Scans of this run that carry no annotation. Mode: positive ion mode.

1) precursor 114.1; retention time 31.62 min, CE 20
70.1	597
114.1	999

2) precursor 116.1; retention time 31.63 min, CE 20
70.1	380
72.1	999
114.1	198

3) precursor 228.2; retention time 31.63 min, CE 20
67.1	475
81.1	645
95.1	999
109.1	369

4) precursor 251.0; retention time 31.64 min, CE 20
197.0	481
224.0	999
242.0	613
251.0	305

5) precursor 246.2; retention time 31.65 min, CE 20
246.2	999

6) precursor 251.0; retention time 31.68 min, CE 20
197.0	483
224.0	851
242.0	999
251.0	449

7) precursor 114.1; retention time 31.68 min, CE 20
70.1	957
114.1	999

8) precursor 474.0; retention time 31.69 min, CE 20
465.0	486
474.0	999

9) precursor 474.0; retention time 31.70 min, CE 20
465.0	394
474.0	999

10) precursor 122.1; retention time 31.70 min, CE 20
122.1	999

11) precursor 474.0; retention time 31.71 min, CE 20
465.0	999
474.0	912

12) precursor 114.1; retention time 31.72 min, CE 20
70.1	669
114.1	999

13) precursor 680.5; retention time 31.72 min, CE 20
607.4	233
663.5	999
664.5	482
665.5	140

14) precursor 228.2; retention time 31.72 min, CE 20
67.1	584
81.1	581
95.1	999
97.1	468
109.1	613

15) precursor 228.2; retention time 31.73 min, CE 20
67.1	467
81.1	655
83.1	489
95.1	999
109.1	350

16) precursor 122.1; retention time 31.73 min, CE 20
122.1	999

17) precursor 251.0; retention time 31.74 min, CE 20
197.0	531
224.0	999
242.0	796
251.0	531

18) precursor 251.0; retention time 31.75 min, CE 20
197.0	511
224.0	999
242.0	727
251.0	407

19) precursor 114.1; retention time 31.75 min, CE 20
70.1	999
114.1	942

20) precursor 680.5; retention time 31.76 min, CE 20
607.4	264
663.5	999
664.5	583
665.5	116

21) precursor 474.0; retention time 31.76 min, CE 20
465.0	777
474.0	999

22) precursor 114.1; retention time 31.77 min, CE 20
70.1	760
114.1	999

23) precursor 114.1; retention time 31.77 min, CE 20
70.1	999
114.1	848

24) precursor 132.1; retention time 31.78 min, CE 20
86.1	999
89.1	181

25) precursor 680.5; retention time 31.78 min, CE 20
607.4	235
608.4	123
663.5	999
664.5	517
665.5	126

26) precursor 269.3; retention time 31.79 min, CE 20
99.0	165
224.0	758
242.0	755
251.0	999
252.0	588

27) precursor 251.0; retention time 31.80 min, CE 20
197.0	539
224.0	999
242.0	702
251.0	451

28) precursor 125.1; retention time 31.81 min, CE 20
125.1	999

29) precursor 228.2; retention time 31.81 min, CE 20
83.1	501
95.1	999
109.1	487

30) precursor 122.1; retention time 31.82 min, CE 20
122.1	999

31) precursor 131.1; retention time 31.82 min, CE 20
86.1	999

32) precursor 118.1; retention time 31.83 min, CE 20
70.1	180
72.1	999

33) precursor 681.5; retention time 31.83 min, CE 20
607.4	165
663.5	999
664.5	535

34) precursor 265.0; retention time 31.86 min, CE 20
99.0	113
197.0	153
224.0	416
242.0	434
251.0	999
252.0	206

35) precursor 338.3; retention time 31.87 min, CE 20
90.1	882
338.3	999

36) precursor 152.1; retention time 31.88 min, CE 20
150.1	999

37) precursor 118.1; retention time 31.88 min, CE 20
72.1	999

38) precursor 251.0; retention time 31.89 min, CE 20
197.0	640
224.0	999
242.0	647
251.0	641

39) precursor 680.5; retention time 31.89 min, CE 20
607.4	147
663.5	999
664.5	477
665.5	152

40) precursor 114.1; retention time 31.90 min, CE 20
70.1	999
114.1	736

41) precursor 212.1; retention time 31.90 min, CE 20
212.1	999

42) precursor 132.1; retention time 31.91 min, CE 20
86.1	999

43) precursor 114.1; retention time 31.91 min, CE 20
70.1	826
114.1	999

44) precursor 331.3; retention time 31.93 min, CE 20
91.1	999

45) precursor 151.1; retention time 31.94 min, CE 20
150.1	999

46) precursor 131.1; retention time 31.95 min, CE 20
72.0	206
86.1	999

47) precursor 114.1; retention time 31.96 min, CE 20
70.1	839
114.1	999

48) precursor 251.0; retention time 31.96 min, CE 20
197.0	598
224.0	999
242.0	685
251.0	481

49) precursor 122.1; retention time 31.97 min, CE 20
122.1	999

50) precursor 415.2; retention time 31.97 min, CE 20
119.1	999

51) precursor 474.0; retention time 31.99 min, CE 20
465.0	769
474.0	999

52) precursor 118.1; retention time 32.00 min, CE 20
72.1	999

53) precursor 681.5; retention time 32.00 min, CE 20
607.4	186
608.4	102
663.5	999
664.5	436
665.5	115

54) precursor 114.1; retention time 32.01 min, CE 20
70.1	999
114.1	951

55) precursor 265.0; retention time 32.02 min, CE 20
197.0	179
224.0	534
242.0	681
251.0	999
252.0	233

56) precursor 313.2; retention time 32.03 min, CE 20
91.1	999
149.0	250
311.2	237

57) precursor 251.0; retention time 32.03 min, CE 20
197.0	623
224.0	924
242.0	999
251.0	602

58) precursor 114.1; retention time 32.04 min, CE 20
70.1	999
114.1	804

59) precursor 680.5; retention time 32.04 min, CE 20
607.4	170
663.5	999
664.5	426
665.5	134

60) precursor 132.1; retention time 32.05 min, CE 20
86.1	999

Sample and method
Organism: Homo sapiens
Mass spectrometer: Bruker Impact II QqTOF
Preparation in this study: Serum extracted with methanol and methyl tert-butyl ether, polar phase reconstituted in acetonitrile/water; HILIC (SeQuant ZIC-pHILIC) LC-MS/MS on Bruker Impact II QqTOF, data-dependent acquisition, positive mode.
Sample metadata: clinical group: compensated NAFLD-related cirrhosis; material: serum; method: HILIC; SeQuant ZIC-pHILIC Column; Bruker Impact II QqTOF; chromatography: HILIC; SeQuant ZIC-pHILIC Column
Study: Cirrhosis-related metabolomics study
